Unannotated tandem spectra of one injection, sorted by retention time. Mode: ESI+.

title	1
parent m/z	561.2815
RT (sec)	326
Product m/z, rel_int
561.2818, 100
142.9395, 99
140.0647, 5
559.2567, 5
144.9368, 4
121.0953, 4
459.3130, 4
184.0728, 4
149.1305, 4
160.9554, 4
142.8844, 3
215.1763, 3
160.9419, 3
114.0734, 3
441.3094, 3
528.3335, 3
459.3477, 3
175.0956, 3
488.2588, 2
181.1154, 2
234.2240, 2
541.2508, 2

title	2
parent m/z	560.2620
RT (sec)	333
Product m/z, rel_int
560.2631, 100
142.9383, 14
558.2672, 10
140.0744, 8
98.0366, 7
335.2287, 7
142.9119, 6
281.0012, 6
251.0151, 6
150.1026, 6
243.0959, 6
273.2108, 6
247.0591, 6

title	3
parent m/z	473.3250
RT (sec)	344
Product m/z, rel_int
473.3205, 100
471.3068, 17
471.2409, 3
435.2411, 3
471.1564, 2
126.0217, 2
132.0959, 2
140.0687, 2
173.1316, 2
118.0866, 2
98.1005, 2
418.0074, 2
449.1694, 2
294.2819, 2

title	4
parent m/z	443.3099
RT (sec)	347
Product m/z, rel_int
443.3129, 100
441.2922, 36
326.3313, 6
255.1985, 4
199.1634, 4
441.1963, 3
253.2021, 3
329.1631, 3

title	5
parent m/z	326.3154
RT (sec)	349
Product m/z, rel_int
326.3171, 100
308.3005, 27
233.0387, 20
251.0459, 15
279.2816, 7
215.0272, 7
153.0686, 6
228.0956, 6
152.0621, 5
252.2618, 5
234.0427, 4
308.2316, 4
238.2547, 4
229.0983, 4
309.3155, 3
294.2940, 3
235.0850, 3
310.3184, 3
252.0574, 3
229.1675, 3
270.2751, 3
270.2156, 3

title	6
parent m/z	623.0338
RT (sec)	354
Product m/z, rel_int
540.0061, 100
623.0334, 91
477.9887, 46
558.0185, 33
475.9952, 30
393.9650, 26
455.9925, 25
413.9757, 18
415.9738, 17
331.9533, 17
541.0039, 14
351.9610, 10
289.9378, 9
353.9618, 9
391.9752, 7
457.9772, 7
559.0198, 6
287.9488, 6
333.9538, 6
478.9803, 6
311.9465, 6
247.9373, 5

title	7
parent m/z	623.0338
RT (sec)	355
Product m/z, rel_int
540.0067, 100
623.0317, 92
477.9890, 43
558.0167, 40
455.9884, 24
393.9717, 24
475.9935, 23
289.9420, 14
413.9715, 14
541.0081, 13
331.9507, 11
415.9761, 11
351.9651, 10
287.9526, 10
373.9671, 8
333.9487, 8
478.9760, 7
457.9852, 6
311.9490, 6
329.9557, 6
353.9544, 6
125.9928, 5

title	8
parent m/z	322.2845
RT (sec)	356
Product m/z, rel_int
322.2830, 100
126.0644, 17
252.2639, 10
139.0770, 9
140.0783, 8
139.0628, 8
124.0506, 4
294.2918, 4
295.2944, 3
280.2617, 3
124.0001, 2

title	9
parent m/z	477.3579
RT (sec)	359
Product m/z, rel_int
423.3257, 100
253.1959, 47
424.3252, 22
199.1475, 17
213.1630, 15
254.1985, 11
255.2063, 10
227.1819, 9
159.1182, 8
171.1165, 7
281.2262, 7
197.1328, 6
135.1204, 6
267.2113, 6
313.2173, 6
241.1982, 6
295.2379, 6
109.1027, 5
145.0978, 5
185.1270, 5
225.1696, 5
315.2237, 5

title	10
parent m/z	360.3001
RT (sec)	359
Product m/z, rel_int
360.2984, 100
126.0645, 22
139.0741, 20
152.0852, 18
138.0668, 14
140.0779, 12
332.3115, 8
344.0027, 7
250.1979, 6
290.2847, 6
358.3711, 6
106.0840, 6
109.0645, 6
112.0553, 6
276.2113, 5
290.2170, 5
159.0662, 5
153.0966, 5
300.2223, 5
192.1179, 5
275.1174, 5
113.0592, 5

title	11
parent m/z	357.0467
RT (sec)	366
Product m/z, rel_int
340.3492, 100
342.9963, 95
106.0875, 64
161.0880, 38
344.9818, 37
341.3470, 33
138.0713, 31
102.0874, 24
355.2892, 24
324.9805, 24
284.9942, 24

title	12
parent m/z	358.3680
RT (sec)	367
Product m/z, rel_int
358.3656, 100
340.3541, 16
342.9890, 5
102.0914, 5
341.3617, 5
106.0849, 4
290.2775, 4
340.3122, 3
314.3419, 3
103.0145, 3
133.0909, 3
151.0779, 3
183.1173, 3
96.9932, 3
107.0944, 2
296.9862, 2

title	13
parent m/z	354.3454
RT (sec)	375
Product m/z, rel_int
354.3457, 100
336.3353, 22
337.3368, 4
307.3011, 4
322.3133, 3
155.0841, 3
337.2825, 3
323.3243, 3
298.3062, 3
147.1144, 3
119.0237, 2
121.0923, 2
197.1176, 2
308.2995, 2
222.2149, 2
238.1791, 2
322.2801, 2
199.1470, 2

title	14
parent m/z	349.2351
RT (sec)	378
Product m/z, rel_int
349.2309, 100
126.0679, 37
280.2965, 31
139.0772, 27
332.3125, 18
207.0888, 15
322.3236, 15
154.1090, 14
209.1156, 14
305.2875, 13
175.0623, 13
153.0899, 11
283.2145, 11

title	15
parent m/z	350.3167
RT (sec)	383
Product m/z, rel_int
350.3134, 100
139.0782, 12
140.0862, 5
126.0639, 4
173.1271, 4
149.0236, 4
136.0986, 3
322.2940, 3
322.3212, 3
114.0458, 3
333.3137, 3
283.0363, 3
249.9680, 3
126.1237, 3
135.1200, 3
280.2975, 3

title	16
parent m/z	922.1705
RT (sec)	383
Product m/z, rel_int
301.1387, 100
302.1432, 15
643.9980, 5
303.1447, 5
314.2519, 3
643.9539, 3
512.9286, 3
688.1307, 2
530.8793, 2
471.9217, 2

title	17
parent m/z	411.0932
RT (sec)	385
Product m/z, rel_int
411.0911, 100
376.3329, 7
229.0240, 7
227.0495, 6
226.0385, 6
175.0346, 6
225.0497, 5
128.0433, 4
302.0528, 4
303.0564, 4
171.1185, 4
408.3278, 4
319.2379, 4
203.1476, 4

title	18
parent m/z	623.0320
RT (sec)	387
Product m/z, rel_int
540.0058, 100
623.0308, 96
558.0148, 37
477.9902, 36
475.9959, 22
393.9698, 22
455.9840, 21
289.9440, 15
413.9800, 13
415.9679, 13
541.0070, 12
331.9558, 12
351.9600, 10
457.9886, 7
373.9619, 7
477.9161, 7
204.9724, 6
353.9626, 5
247.9372, 5
478.9825, 5
557.9190, 5
416.9586, 5

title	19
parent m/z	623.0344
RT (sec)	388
Product m/z, rel_int
540.0052, 100
623.0359, 87
477.9875, 29
558.0189, 27
393.9700, 23
475.9990, 23
455.9861, 20
413.9786, 16
415.9693, 15
331.9540, 12
540.9967, 11
289.9428, 9
457.9747, 8
351.9591, 8
353.9474, 7
287.9393, 6
478.9918, 5
455.9427, 5
245.9368, 5
290.9229, 5
352.9499, 5
291.9329, 5

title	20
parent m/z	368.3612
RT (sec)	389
Product m/z, rel_int
336.3347, 100
368.3589, 39
307.3108, 32
337.3401, 28
337.2810, 6
147.1150, 5
276.2696, 5
284.9981, 5
251.8454, 5
264.2689, 5
128.0173, 4
305.2746, 4
307.2515, 4
201.1720, 4
271.9531, 4

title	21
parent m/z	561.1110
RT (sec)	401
Product m/z, rel_int
561.1136, 100
499.3150, 9
223.0654, 7
500.3412, 7
300.0743, 6
227.0349, 5
499.2855, 5
344.2467, 5
238.9449, 5
189.0149, 5
315.2002, 5
203.0392, 5
226.0670, 4
464.2365, 4
377.0096, 4

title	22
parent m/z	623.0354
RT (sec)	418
Product m/z, rel_int
540.0064, 100
623.0322, 89
477.9904, 40
558.0163, 35
455.9890, 24
475.9888, 22
393.9652, 19
415.9711, 19
413.9712, 16
331.9540, 16
184.0757, 13
541.0108, 12
351.9594, 12
621.0684, 9
353.9532, 8
395.9669, 7
289.9426, 6
291.9359, 6
311.9502, 6
457.9871, 6
287.9494, 5
539.8649, 5

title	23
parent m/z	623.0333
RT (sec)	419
Product m/z, rel_int
540.0043, 100
623.0316, 78
477.9892, 37
558.0146, 36
475.9942, 27
455.9837, 23
393.9682, 21
413.9730, 18
415.9695, 18
331.9542, 13
621.0773, 12
289.9436, 11
184.0725, 11
540.9992, 10
457.9857, 9
291.9400, 8
373.9544, 7
557.9525, 7
351.9651, 7
395.9655, 6
329.9580, 6
204.9742, 6

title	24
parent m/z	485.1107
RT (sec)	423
Product m/z, rel_int
485.1127, 100
301.0455, 5
184.0708, 4
375.1791, 4
303.0515, 3
233.0811, 3
104.1068, 2
217.0643, 2

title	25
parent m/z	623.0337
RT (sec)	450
Product m/z, rel_int
540.0045, 100
623.0336, 87
477.9890, 38
558.0208, 29
455.9874, 28
475.9907, 21
413.9762, 19
393.9720, 18
331.9560, 17
415.9717, 15
541.0151, 14
351.9591, 10
478.9962, 8
373.9690, 8
395.9706, 7
411.9840, 7
287.9482, 7
289.9437, 7
269.9344, 6
290.9231, 6
416.9501, 5
291.9365, 5

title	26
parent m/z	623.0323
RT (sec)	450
Product m/z, rel_int
540.0045, 100
623.0320, 83
477.9898, 54
558.0117, 35
413.9758, 25
475.9926, 24
393.9664, 24
455.9836, 23
415.9697, 16
331.9436, 13
351.9547, 12
269.9424, 12
541.0180, 11
477.9414, 10
289.9460, 10
329.9547, 8
457.9887, 7
204.9695, 7
414.9703, 7
125.9906, 7
287.9494, 7
290.9240, 6

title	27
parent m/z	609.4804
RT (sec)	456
Product m/z, rel_int
327.2262, 100
328.2324, 12
328.2123, 11
200.9559, 6
329.2251, 3
327.0962, 3

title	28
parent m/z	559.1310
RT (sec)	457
Product m/z, rel_int
559.1307, 100
301.0496, 4
285.0136, 4
225.0614, 4
223.0600, 4
205.0700, 3
227.0343, 3
299.0890, 3

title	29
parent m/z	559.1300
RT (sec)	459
Product m/z, rel_int
559.1299, 100
226.9485, 2
286.9958, 2
225.0571, 2
301.0652, 2
357.0701, 2
226.0484, 2
224.0596, 1
355.0417, 1
227.0460, 1
293.1105, 1
286.0345, 1
331.2620, 1
302.0585, 1
204.0650, 1
223.0664, 1
105.0722, 1

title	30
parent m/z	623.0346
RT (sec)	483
Product m/z, rel_int
540.0068, 100
623.0305, 86
558.0214, 38
477.9867, 30
475.9979, 24
455.9831, 23
393.9642, 23
415.9706, 18
331.9540, 16
353.9517, 14
329.2386, 14
541.0124, 13
413.9717, 12
291.9396, 11
351.9596, 8
391.9764, 8
395.9672, 8
269.9443, 7
309.9385, 7
457.9881, 6
288.9276, 6
290.9285, 6

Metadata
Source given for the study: animalia
Mass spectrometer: maXis
Preparation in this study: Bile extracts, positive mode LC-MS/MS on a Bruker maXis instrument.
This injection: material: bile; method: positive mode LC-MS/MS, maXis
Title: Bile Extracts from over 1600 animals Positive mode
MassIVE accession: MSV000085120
